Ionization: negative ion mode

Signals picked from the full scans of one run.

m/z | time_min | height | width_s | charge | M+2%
797.577 | 17.31 | 2.5e1 | 4 | - | -
819.560 | 17.31 | 2.5e1 | 3 | - | -
895.685 | 17.31 | 2.2e1 | 3 | - | -
831.616 | 17.32 | 4.7e1 | 6 | - | -
1117.814 | 17.32 | 3.6e1 | 5 | - | -
861.613 | 17.32 | 2.8e1 | 7 | - | -
523.339 | 17.32 | 2.1e1 | 5 | - | -
629.439 | 17.32 | 1.6e1 | 5 | - | -
857.640 | 17.32 | 1.5e1 | 3 | - | -
947.663 | 17.32 | 1.5e1 | 4 | - | -
1091.806 | 17.33 | 3.9e1 | 5 | - | -
803.569 | 17.33 | 2.7e1 | 4 | - | -
599.363 | 17.33 | 2.4e1 | 4 | - | -
293.179 | 17.33 | 1.5e1 | 6 | - | -
234.820 | 17.34 | 4.9e1 | 17 | - | -
945.681 | 17.34 | 2.8e1 | 3 | - | -
755.477 | 17.34 | 2.1e1 | 4 | - | -
574.429 | 17.34 | 1.8e1 | 3 | - | -
873.642 | 17.35 | 4.1e1 | 5 | - | -
872.671 | 17.35 | 3.1e1 | 5 | - | -
137.892 | 17.35 | 2.8e1 | 12 | - | -
1079.779 | 17.35 | 2.8e1 | 6 | - | -
1441.033 | 17.35 | 2.1e1 | 6 | - | -
1175.811 | 17.35 | 1.5e1 | 4 | - | -
725.537 | 17.36 | 3.3e1 | 3 | - | -
904.682 | 17.36 | 2.8e1 | 8 | - | -
1047.762 | 17.36 | 2.4e1 | 4 | - | -
1145.789 | 17.36 | 2.4e1 | 5 | - | -
891.659 | 17.36 | 2.2e1 | 5 | - | -
102.930 | 17.36 | 1.1e1 | 3 | - | -
910.722 | 17.37 | 4.2e1 | 3 | - | -
930.657 | 17.37 | 4.0e1 | 5 | - | -
118.899 | 17.37 | 3.7e1 | 24 | - | -
1253.875 | 17.37 | 2.8e1 | 13 | - | -
1037.766 | 17.37 | 2.7e1 | 3 | - | -
713.175 | 17.37 | 2.5e1 | 3 | - | -
767.619 | 17.37 | 2.3e1 | 4 | - | -
1167.825 | 17.37 | 1.7e1 | 4 | - | -
184.863 | 17.37 | 1.7e1 | 8 | - | -
235.819 | 17.37 | 1.6e1 | 5 | - | -
1046.769 | 17.37 | 1.5e1 | 7 | - | -
799.575 | 17.38 | 3.3e1 | 3 | - | -
797.573 | 17.38 | 3.1e1 | 8 | - | -
1177.845 | 17.38 | 1.8e1 | 5 | - | -
717.497 | 17.38 | 1.6e1 | 3 | - | -
1132.827 | 17.38 | 1.5e1 | 4 | - | -
1024.759 | 17.38 | 1.4e1 | 3 | - | -
929.684 | 17.39 | 5.3e1 | 4 | - | -
681.498 | 17.39 | 4.7e1 | 3 | - | -
711.504 | 17.39 | 4.2e1 | 11 | - | -
132.897 | 17.39 | 3.0e1 | 10 | - | -
955.721 | 17.39 | 2.6e1 | 3 | - | -
890.667 | 17.39 | 3.9e1 | 15 | - | -
132.869 | 17.39 | 3.9e1 | 18 | - | -
805.606 | 17.39 | 3.9e1 | 5 | - | -
1145.820 | 17.39 | 2.7e1 | 5 | - | -
667.507 | 17.39 | 2.6e1 | 3 | - | -
1156.786 | 17.39 | 2.1e1 | 10 | - | -
1139.799 | 17.39 | 2.1e1 | 4 | - | -
741.500 | 17.40 | 5.1e1 | 3 | 1 | -
874.665 | 17.40 | 2.8e1 | 7 | - | -
1073.775 | 17.40 | 2.2e1 | 3 | - | -
1175.847 | 17.40 | 1.7e1 | 4 | - | -
469.331 | 17.40 | 1.6e1 | 6 | - | -
909.715 | 17.41 | 4.2e1 | 5 | - | -
1150.823 | 17.41 | 3.4e1 | 4 | - | -
656.494 | 17.41 | 3.4e1 | 5 | - | -
832.610 | 17.41 | 2.9e1 | 7 | - | -
1051.753 | 17.41 | 2.8e1 | 3 | - | -
1035.754 | 17.41 | 2.7e1 | 4 | - | -
728.506 | 17.41 | 2.5e1 | 5 | - | -
951.692 | 17.41 | 2.3e1 | 6 | - | -
788.602 | 17.42 | 2.0e1 | 7 | - | -
201.800 | 17.42 | 1.8e1 | 5 | - | -
1065.784 | 17.43 | 4.1e1 | 9 | - | -
817.567 | 17.43 | 2.4e1 | 4 | - | -
999.750 | 17.43 | 2.0e1 | 4 | - | -
763.567 | 17.43 | 1.9e1 | 7 | - | -
1019.730 | 17.43 | 1.9e1 | 6 | - | -
682.508 | 17.44 | 2.5e1 | 6 | - | -
957.668 | 17.44 | 2.0e1 | 4 | - | -
1143.832 | 17.44 | 2.6e1 | 4 | - | -
1092.809 | 17.44 | 2.6e1 | 5 | - | -
818.579 | 17.44 | 2.5e1 | 3 | - | -
1440.004 | 17.44 | 1.9e1 | 4 | - | -
953.690 | 17.44 | 1.9e1 | 4 | - | -
102.935 | 17.44 | 1.2e1 | 4 | - | -
482.332 | 17.46 | 3.8e1 | 7 | - | -
801.607 | 17.46 | 1.9e1 | 3 | - | -
831.591 | 17.47 | 4.9e1 | 6 | - | -
910.740 | 17.47 | 3.2e1 | 4 | - | -
923.706 | 17.47 | 2.9e1 | 5 | - | -
1089.790 | 17.47 | 2.5e1 | 6 | - | -
920.680 | 17.48 | 3.1e1 | 5 | - | -
713.179 | 17.48 | 2.4e1 | 6 | - | -
798.588 | 17.48 | 2.0e1 | 8 | - | -
943.674 | 17.49 | 4.4e1 | 4 | - | -
527.433 | 17.49 | 3.7e1 | 5 | - | -
132.899 | 17.49 | 3.3e1 | 6 | - | -
781.608 | 17.49 | 2.8e1 | 8 | - | -
